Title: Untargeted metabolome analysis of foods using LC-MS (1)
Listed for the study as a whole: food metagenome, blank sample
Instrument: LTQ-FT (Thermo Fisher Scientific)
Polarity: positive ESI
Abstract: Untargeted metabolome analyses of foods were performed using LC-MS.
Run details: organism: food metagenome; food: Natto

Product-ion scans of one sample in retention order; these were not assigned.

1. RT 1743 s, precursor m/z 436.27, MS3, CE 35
203.0529 (5), 220.0928 (11), 313.2124 (14), 331.1335 (22), 400.2283 (26), 401.2600 (10), 418.1940 (100), 419.2075 (33)

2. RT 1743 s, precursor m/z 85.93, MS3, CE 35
68.8853 (100)

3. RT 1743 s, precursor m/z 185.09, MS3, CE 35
72.0725 (21), 85.9570 (100), 99.9489 (5), 113.8807 (7), 156.7056 (14)

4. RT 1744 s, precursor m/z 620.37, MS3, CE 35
217.2251 (4), 245.0780 (13), 360.2483 (6), 377.3345 (100), 443.4097 (6), 488.4102 (17), 505.3358 (25), 602.5327 (18), 603.4477 (54)

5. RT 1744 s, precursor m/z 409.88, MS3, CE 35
188.9575 (5), 261.2538 (10), 291.2345 (4), 343.7906 (8), 366.9264 (5), 382.3173 (4), 383.5659 (5), 386.4370 (51), 392.2275 (7), 396.2522 (24), 400.9734 (100), 401.7013 (8), 403.0165 (13)

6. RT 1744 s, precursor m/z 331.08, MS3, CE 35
117.0374 (7), 145.0495 (16), 159.0502 (12), 242.0003 (5), 243.9879 (8), 260.2016 (22), 285.0397 (14), 286.1793 (10), 295.1025 (5), 303.1004 (43), 313.1603 (100)

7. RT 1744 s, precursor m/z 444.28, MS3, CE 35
217.1479 (6), 242.1118 (11), 260.2170 (4), 272.1684 (6), 295.1597 (4), 313.2288 (21), 331.1507 (9), 339.0776 (6), 355.2367 (11), 357.2459 (8), 398.3406 (45), 400.3582 (4), 408.2466 (27), 416.3567 (15), 426.1994 (100), 427.3309 (5)

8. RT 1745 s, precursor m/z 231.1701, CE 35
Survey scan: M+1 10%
72.0393 (5), 85.9148 (100), 117.9638 (5), 132.1114 (5), 185.0772 (42), 213.0281 (37)

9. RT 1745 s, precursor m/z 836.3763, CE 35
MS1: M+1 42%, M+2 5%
377.2594 (7), 460.3625 (6), 488.3449 (5), 505.4184 (6), 603.4872 (6), 620.4385 (21), 704.3864 (16), 801.4841 (7), 819.3471 (100)

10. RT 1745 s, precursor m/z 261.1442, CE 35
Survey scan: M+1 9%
243.0567 (100), 251.9565 (7)

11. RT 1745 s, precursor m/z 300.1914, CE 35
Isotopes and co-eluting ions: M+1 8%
183.1436 (18), 187.0375 (92), 211.0185 (100), 227.0554 (16), 282.0736 (9)

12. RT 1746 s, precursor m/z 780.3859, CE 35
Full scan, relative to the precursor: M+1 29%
419.3954 (6), 437.2365 (100), 675.3614 (9), 744.4517 (9), 761.7697 (4), 762.4186 (33)
